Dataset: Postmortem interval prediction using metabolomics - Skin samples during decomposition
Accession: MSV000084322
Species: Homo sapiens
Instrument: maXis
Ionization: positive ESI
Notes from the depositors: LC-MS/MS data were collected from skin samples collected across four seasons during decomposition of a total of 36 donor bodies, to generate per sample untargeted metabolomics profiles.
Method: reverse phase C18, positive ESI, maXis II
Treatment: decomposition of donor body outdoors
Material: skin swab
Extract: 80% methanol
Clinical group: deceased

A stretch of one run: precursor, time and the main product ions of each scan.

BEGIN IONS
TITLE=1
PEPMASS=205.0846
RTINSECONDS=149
105.0331 100
113.0303 34
118.0504 50
121.0947 57
129.0382 61
178.0652 39
178.9856 45
187.0889 32
187.1432 14
END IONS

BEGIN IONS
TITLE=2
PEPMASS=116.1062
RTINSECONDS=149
88.9321 6
116.1063 100
END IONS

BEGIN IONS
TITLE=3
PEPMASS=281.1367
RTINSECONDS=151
109.0671 9
123.1123 9
125.0961 24
141.0853 9
154.1514 10
159.1217 10
163.1414 9
167.0678 12
179.1089 10
180.1399 7
181.0884 8
183.1018 11
199.2118 9
203.1088 7
213.1973 8
218.9361 11
233.0861 9
235.0638 23
247.1387 9
247.2332 8
249.0315 9
263.2464 16
264.2612 11
265.1398 43
265.2610 9
279.1202 8
279.1342 9
281.1360 100
END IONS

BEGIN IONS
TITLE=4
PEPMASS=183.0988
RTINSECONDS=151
97.9716 10
99.0442 15
112.9375 13
123.0822 31
125.0933 13
126.0413 12
137.0612 13
159.9663 13
160.9613 3
165.0860 21
167.1115 12
183.1025 100
END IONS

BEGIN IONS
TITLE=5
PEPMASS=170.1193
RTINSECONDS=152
95.0446 6
95.0848 6
108.0879 6
109.1053 8
113.8842 2
125.0906 11
141.0867 6
142.1196 10
153.0854 13
154.0949 6
159.0581 11
166.0099 10
167.0444 8
170.1185 100
END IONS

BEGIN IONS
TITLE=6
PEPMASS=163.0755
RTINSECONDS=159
105.0341 32
163.0771 100
END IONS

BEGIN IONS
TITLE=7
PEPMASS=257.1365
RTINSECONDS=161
99.0143 7
116.0671 7
117.0604 5
130.1251 4
139.0744 6
147.1005 7
159.0737 7
163.0517 4
163.0747 15
164.0646 9
172.1360 10
178.1050 6
194.0715 8
197.1049 6
200.1058 4
204.0952 6
205.0865 6
215.0512 4
221.0873 5
224.0999 7
233.0518 5
239.1452 10
239.2463 5
241.1335 6
245.0607 5
249.0456 4
255.1893 5
257.1358 100
END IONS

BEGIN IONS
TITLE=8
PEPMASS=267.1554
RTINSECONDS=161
123.0292 1
160.0557 1
167.0779 1
171.0849 2
172.0360 1
173.0615 2
178.0613 2
179.0943 1
185.1338 2
187.0749 1
196.1111 1
203.0672 2
206.1225 1
207.1072 1
221.1208 1
221.1491 2
221.1857 1
223.1434 1
231.1379 2
232.0949 1
237.1266 1
249.0456 1
249.1099 13
250.0790 1
250.1133 2
251.1190 1
263.0493 1
267.1556 100
END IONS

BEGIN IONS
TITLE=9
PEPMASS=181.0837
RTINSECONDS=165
91.0589 5
97.0193 4
102.0616 5
109.0618 4
132.0802 5
135.1067 6
136.0702 5
136.8665 5
137.0990 11
146.9648 2
163.0847 5
164.1183 1
165.1298 7
167.0092 5
167.1492 2
181.0833 100
END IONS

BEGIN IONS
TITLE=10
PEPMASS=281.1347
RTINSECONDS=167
84.0828 3
97.1022 4
121.0357 4
123.0415 4
137.1048 5
139.0346 4
165.0925 4
167.0742 4
185.1487 4
196.9973 3
200.1115 4
203.0668 4
207.1453 3
208.1164 3
209.0727 4
217.0449 4
223.2417 4
225.1123 7
238.1316 3
239.2426 3
247.1343 5
247.2518 4
251.0663 4
251.1275 4
265.1501 6
265.1862 4
265.2395 3
281.1353 100
END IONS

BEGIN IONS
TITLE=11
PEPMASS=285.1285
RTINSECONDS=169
102.0378 10
121.1073 12
139.0410 10
162.0947 12
167.0671 26
168.1415 9
181.1682 10
182.1167 13
183.0976 13
193.0720 16
207.0407 10
214.1165 11
216.1578 10
223.1181 12
224.7861 10
225.0583 13
225.1108 10
228.9829 11
229.2019 11
265.1329 12
266.1550 10
267.0443 10
269.1367 12
283.1112 14
283.1530 67
283.1895 10
283.2583 14
285.1317 100
END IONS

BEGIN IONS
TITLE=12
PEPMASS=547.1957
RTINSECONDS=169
233.0763 25
234.0854 5
285.1288 4
307.1526 3
329.1214 3
337.1035 100
338.1105 20
339.1086 3
END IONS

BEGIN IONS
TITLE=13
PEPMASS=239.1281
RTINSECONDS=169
105.0319 70
109.1010 55
117.0922 56
132.0777 52
159.1177 47
161.0915 58
163.0716 68
164.0793 100
175.2146 57
178.1720 69
181.0846 46
183.0859 57
188.0607 51
197.0956 61
201.0929 72
203.1037 64
205.1228 51
217.0804 47
220.1015 36
221.1611 59
223.0934 69
END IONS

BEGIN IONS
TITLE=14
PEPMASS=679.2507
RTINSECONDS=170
337.0493 3
337.1032 45
338.1096 11
365.0311 3
365.1357 100
366.1394 21
367.1329 4
END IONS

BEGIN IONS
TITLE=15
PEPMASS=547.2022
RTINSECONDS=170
233.0775 24
247.0935 4
251.1212 4
307.1417 10
311.0956 4
337.1028 100
338.1038 18
365.1227 4
END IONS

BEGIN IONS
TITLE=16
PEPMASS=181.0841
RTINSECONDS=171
103.0529 7
133.0291 8
159.1542 12
159.9680 4
162.0742 11
162.0945 11
181.0829 100
END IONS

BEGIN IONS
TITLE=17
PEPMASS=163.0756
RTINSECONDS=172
105.0349 65
159.0225 8
163.0734 100
END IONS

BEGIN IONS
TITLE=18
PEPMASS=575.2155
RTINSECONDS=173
163.0676 5
181.0538 6
231.1266 7
233.0660 14
247.1497 5
261.0593 5
261.1114 38
263.0877 5
263.1212 14
277.0884 5
281.0942 5
287.0909 5
301.1260 5
303.0852 9
323.1577 6
335.0583 5
337.1040 87
338.1060 16
339.1099 6
363.2905 5
365.1361 100
366.0320 6
366.1315 25
367.1579 5
418.1107 5
427.1998 6
537.2522 5
575.2172 52
END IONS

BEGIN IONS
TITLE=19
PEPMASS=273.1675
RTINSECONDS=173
95.0131 4
95.0857 6
99.0738 6
101.0595 6
109.0313 4
113.0579 5
130.0427 5
135.0772 5
137.0966 5
153.0839 5
156.1419 4
160.9828 5
172.9861 4
181.0167 4
196.9709 5
203.1021 4
205.0766 9
210.0214 5
215.0103 8
215.1155 5
219.2402 4
221.1449 5
227.1734 5
238.1665 5
253.1466 6
254.1292 4
257.1434 4
273.1684 100
END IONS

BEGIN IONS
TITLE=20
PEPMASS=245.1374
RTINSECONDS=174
81.0690 8
95.0512 7
97.0286 10
124.0886 10
125.0938 12
130.0651 7
130.0896 15
135.0216 9
154.0933 7
158.8163 7
159.0191 10
168.1669 13
171.1054 11
175.0519 8
179.0836 10
181.1817 9
189.1130 21
191.1063 7
208.1176 12
211.1272 12
223.0659 10
226.1440 9
226.1888 7
227.1196 15
228.1776 8
228.2050 14
229.1710 7
245.1351 100
END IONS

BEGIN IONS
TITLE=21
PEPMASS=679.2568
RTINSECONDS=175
181.0507 6
337.1047 38
338.1049 9
365.0495 6
365.1337 100
366.1382 24
367.1393 4
368.1434 3
END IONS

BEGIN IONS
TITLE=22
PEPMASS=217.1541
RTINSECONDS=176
83.0640 6
87.0416 9
103.1256 9
105.0115 9
105.0293 8
109.0995 6
125.0870 7
153.0840 6
155.1287 5
156.1393 6
159.0675 9
171.0685 5
171.1020 5
173.1304 5
178.0446 8
182.1132 7
183.1408 5
189.0868 4
190.1319 5
197.0020 6
199.0878 5
201.0745 6
201.1174 4
202.1044 5
207.0756 4
207.0974 9
215.0146 4
217.1540 100
END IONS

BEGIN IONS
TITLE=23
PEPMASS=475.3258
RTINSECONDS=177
107.0439 1
143.1160 2
163.0742 2
172.1326 2
197.1236 1
225.0698 1
233.0660 2
244.1386 1
249.0954 2
257.0525 1
261.1022 2
263.1154 2
265.1424 1
267.1003 2
267.1533 30
268.1212 1
268.1399 1
276.1404 2
283.1150 3
284.0977 2
284.1394 2
289.0858 1
301.1184 2
312.2706 2
357.2226 1
429.2852 1
473.2168 2
475.3239 100
END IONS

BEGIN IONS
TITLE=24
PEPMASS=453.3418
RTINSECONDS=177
97.0637 5
100.1161 6
165.1255 5
181.0591 5
182.0685 6
192.1428 5
209.1667 9
210.1531 9
218.0914 6
221.0791 6
223.1222 6
226.1877 7
247.0844 6
267.0895 10
267.1630 20
283.0896 5
293.1292 12
326.2532 6
327.2778 6
336.2290 10
417.2260 5
434.1424 7
435.2027 9
435.3107 7
435.3423 12
436.3217 6
451.1564 6
453.3363 100
END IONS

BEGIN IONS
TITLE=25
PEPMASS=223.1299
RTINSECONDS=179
81.0276 4
85.0171 5
94.0775 5
99.0320 2
107.0468 4
129.0721 3
133.0726 2
133.1002 4
153.1625 1
153.8763 4
161.0895 3
171.0298 3
180.0513 3
181.1055 4
183.1067 4
183.1696 4
205.0843 6
206.1215 5
207.1331 2
215.0127 3
223.1297 100
END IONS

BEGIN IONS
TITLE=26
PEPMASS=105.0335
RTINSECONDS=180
105.0004 13
105.0333 100
105.1215 2
END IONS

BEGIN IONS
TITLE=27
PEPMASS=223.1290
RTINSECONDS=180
85.0295 11
93.0334 5
95.0581 6
101.0236 5
107.0840 7
109.0988 6
122.0890 6
129.1276 6
147.0790 10
150.1208 7
162.0372 3
163.0796 7
165.0681 4
165.0872 5
167.0797 5
167.1087 9
177.0176 12
183.0758 6
183.0987 7
190.0223 7
206.1169 6
207.0673 5
207.1439 5
208.0324 6
209.0431 6
223.1283 100
END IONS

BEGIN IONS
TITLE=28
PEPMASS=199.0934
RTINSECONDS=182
99.9772 4
103.0753 11
106.0368 6
106.0534 9
125.0951 10
145.1742 15
152.0771 9
170.1007 11
180.2271 6
181.0735 13
181.0984 6
181.1168 12
199.0935 100
END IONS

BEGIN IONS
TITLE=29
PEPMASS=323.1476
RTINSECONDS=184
110.0979 20
153.0832 24
160.1065 35
161.0942 23
167.0341 23
170.0653 20
174.0878 24
178.0973 23
178.1217 23
180.0640 21
206.1198 28
208.0652 35
232.0815 20
245.0674 33
247.2428 27
259.1812 41
261.1264 21
263.0821 49
265.2105 25
279.1461 30
286.1181 23
303.2268 26
304.1949 65
305.1518 21
305.2012 39
306.1879 42
321.1323 62
323.1484 100
END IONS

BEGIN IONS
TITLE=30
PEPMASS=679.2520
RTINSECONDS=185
133.0884 4
177.1135 4
244.1933 4
301.0936 4
319.1060 3
337.1017 56
338.0980 10
363.1912 3
365.1352 100
366.0854 4
366.1411 24
367.1313 5
441.2639 4
489.2056 5
END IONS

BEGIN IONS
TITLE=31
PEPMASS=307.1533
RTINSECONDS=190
99.0792 2
120.0818 2
128.8990 2
133.0648 2
139.0784 2
142.0586 4
153.0852 3
163.0903 3
177.0886 2
178.0898 3
191.1390 3
221.0888 2
227.0819 3
234.0775 4
248.1110 3
259.1438 3
267.1235 2
269.1953 2
271.0571 3
273.1090 2
279.1501 2
289.1053 5
290.0086 2
291.0711 3
291.0973 3
291.1812 4
305.1408 6
307.1516 100
END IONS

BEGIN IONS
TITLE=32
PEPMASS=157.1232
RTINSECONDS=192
93.0740 58
95.0876 86
101.0545 18
111.0982 53
111.1131 57
113.0602 63
114.1327 94
121.0976 78
122.0894 50
139.0728 47
139.1090 77
141.0963 56
157.1192 100
END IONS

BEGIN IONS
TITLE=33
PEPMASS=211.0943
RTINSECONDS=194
95.0235 4
95.0828 3
104.9050 3
105.0313 22
106.0332 2
135.0785 3
149.0262 4
149.0601 59
149.0947 5
150.0599 18
151.0426 3
153.0892 3
154.0629 2
155.0351 3
163.1101 3
169.0863 3
184.0476 3
192.1059 3
193.0908 4
193.1155 5
195.1085 7
195.1277 4
205.0639 3
211.0925 100
END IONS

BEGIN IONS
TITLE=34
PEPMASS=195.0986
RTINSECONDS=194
107.0793 4
121.1039 4
121.1450 1
123.0463 4
149.0909 7
171.0404 3
177.1214 2
177.1639 3
178.0780 3
189.0456 3
195.0975 100
END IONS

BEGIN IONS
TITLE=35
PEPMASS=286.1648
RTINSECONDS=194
99.0605 21
105.0325 12
113.0869 11
123.0821 20
152.1209 14
164.1149 14
171.0108 12
173.0968 16
175.1537 14
181.0914 18
193.1251 14
195.0968 29
209.0753 12
211.0598 16
222.1347 15
231.1028 16
235.1694 13
247.0874 17
250.2288 11
252.1510 11
256.1478 15
263.0434 14
267.1120 19
267.1550 12
267.2586 16
268.1092 13
269.1757 13
286.1628 100
END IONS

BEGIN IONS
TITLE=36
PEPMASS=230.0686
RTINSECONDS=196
104.9870 5
105.0327 100
106.0391 11
145.0214 4
149.0565 15
150.0638 36
151.0632 4
152.0661 5
155.0136 5
160.9930 15
161.9908 5
163.0203 9
164.0096 4
179.0029 10
181.0374 9
197.0091 44
207.0498 16
211.0987 13
211.1347 5
212.0984 26
213.0685 4
213.1060 5
215.0211 60
216.0297 6
217.0352 8
225.0245 6
225.0603 7
230.0707 47
END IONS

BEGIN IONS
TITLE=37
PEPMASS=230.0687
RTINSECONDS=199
100.0410 27
104.1407 24
105.0287 38
107.0892 30
125.0971 16
130.9993 24
145.0153 19
149.0409 21
149.0582 88
150.0532 50
157.1323 29
160.9865 57
161.9933 29
163.0171 14
164.1187 15
171.1250 42
172.1368 10
178.9916 33
181.0359 26
193.1254 36
195.1432 13
200.1308 21
211.0892 52
211.1362 38
212.1054 31
213.1478 21
215.0247 100
225.0523 18
END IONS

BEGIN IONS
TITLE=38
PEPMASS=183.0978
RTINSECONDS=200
87.0632 10
97.9625 7
107.0909 10
139.1113 8
151.0409 10
161.0954 17
165.0950 9
167.1051 9
183.1000 100
END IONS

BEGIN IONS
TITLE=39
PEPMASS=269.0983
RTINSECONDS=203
101.0627 6
123.0661 6
125.0956 10
131.0877 7
149.0522 9
158.0651 8
168.1008 7
172.1228 6
173.0901 6
186.1228 6
191.1027 8
201.9855 6
211.0659 7
211.1005 11
223.0805 6
223.1379 6
229.2071 7
237.0673 6
237.0894 6
245.0458 10
245.0957 6
247.0542 6
247.1121 6
249.1299 6
250.1478 9
251.0987 8
263.0532 9
269.1016 100
END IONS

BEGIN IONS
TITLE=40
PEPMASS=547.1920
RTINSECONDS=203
233.0775 13
335.1776 6
337.1048 100
338.1064 19
339.1115 3
END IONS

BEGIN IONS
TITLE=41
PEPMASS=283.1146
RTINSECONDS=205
97.0676 7
99.0440 13
105.0064 8
123.0040 13
125.0924 8
150.0531 7
161.1021 7
166.1001 7
173.0656 7
183.1165 8
206.1218 10
207.1033 14
207.1390 10
209.0374 7
209.0653 11
221.1018 8
222.1169 10
237.0707 9
238.1085 8
240.0365 7
247.2421 16
248.1261 8
255.0670 8
265.1080 8
266.1543 10
281.1125 10
281.1680 23
283.1122 100
END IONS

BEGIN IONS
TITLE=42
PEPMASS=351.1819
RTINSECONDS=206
167.0822 15
173.0450 13
177.0894 16
178.1257 16
183.1046 14
189.0813 13
191.0581 14
191.0973 15
193.0691 15
199.0601 13
199.0952 13
213.1618 14
235.0971 100
240.1833 16
251.1272 28
261.1427 28
266.1042 16
277.0848 19
293.1357 35
294.1417 15
304.2320 19
313.1778 17
332.2012 13
332.2281 17
333.1989 38
334.1112 16
349.1211 13
349.1936 62
END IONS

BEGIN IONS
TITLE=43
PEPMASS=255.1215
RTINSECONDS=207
105.0316 23
119.0818 8
123.0747 7
130.0486 13
149.0560 100
150.0623 9
163.0748 14
169.0807 6
170.1134 6
170.1581 8
175.0885 10
179.0464 6
179.0727 11
191.1073 6
208.1031 6
209.0811 6
209.1181 42
210.1230 13
219.0756 7
219.1064 8
219.1866 15
221.1476 7
228.0553 7
233.0840 6
237.1972 8
239.2383 9
253.0379 7
255.1191 50
END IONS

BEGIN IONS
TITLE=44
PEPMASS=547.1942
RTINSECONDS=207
233.0782 10
335.1771 3
337.1032 100
338.1072 16
END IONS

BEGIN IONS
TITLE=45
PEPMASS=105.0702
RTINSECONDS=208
103.0443 3
105.0706 100
END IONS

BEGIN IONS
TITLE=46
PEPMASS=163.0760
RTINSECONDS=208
105.0348 39
106.0374 12
106.0689 19
132.9849 12
163.0779 100
END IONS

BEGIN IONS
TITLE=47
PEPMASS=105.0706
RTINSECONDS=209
104.9809 9
105.0354 62
105.0704 100
END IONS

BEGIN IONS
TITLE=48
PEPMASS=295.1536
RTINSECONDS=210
107.0488 8
111.0792 8
129.0868 6
133.1023 7
149.0872 6
149.1373 6
152.0683 7
159.1259 8
167.1434 5
169.0894 6
179.1049 6
221.1234 7
237.0838 11
241.0487 7
246.1094 6
249.1835 7
255.2007 5
259.1677 9
261.1506 8
265.0382 7
265.0974 6
278.1401 6
279.1395 7
285.0462 6
293.1513 9
293.1697 7
293.2112 7
295.1520 100
END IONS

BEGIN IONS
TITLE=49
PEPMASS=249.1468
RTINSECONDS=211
93.0656 6
119.0874 11
121.0640 9
121.1061 8
124.0923 6
147.0450 5
149.1134 5
162.1350 8
172.0881 8
179.0301 5
190.1207 19
194.1311 6
197.1118 4
202.1459 7
205.1223 6
207.0064 1
219.1412 5
221.1059 2
225.1217 5
228.9105 2
229.1531 5
230.1442 30
230.1846 4
232.1285 4
247.0774 10
249.1449 100
END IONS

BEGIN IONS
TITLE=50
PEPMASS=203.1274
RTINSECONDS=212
97.0504 9
121.1087 8
139.1093 17
166.1219 5
185.1168 6
186.1227 7
203.1249 100
END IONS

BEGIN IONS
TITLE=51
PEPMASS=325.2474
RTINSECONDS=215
97.0588 19
109.1035 9
151.1107 11
157.0935 10
177.1395 12
191.1004 10
193.1227 10
205.1563 18
207.1371 11
221.1293 10
252.1633 10
261.1821 9
279.1873 17
285.2885 10
289.1794 30
290.1858 12
290.2068 16
291.1638 22
305.1683 11
306.1774 11
306.2017 12
307.1767 18
307.2078 29
307.2332 30
308.1918 15
323.1775 13
323.2393 14
325.2434 100
END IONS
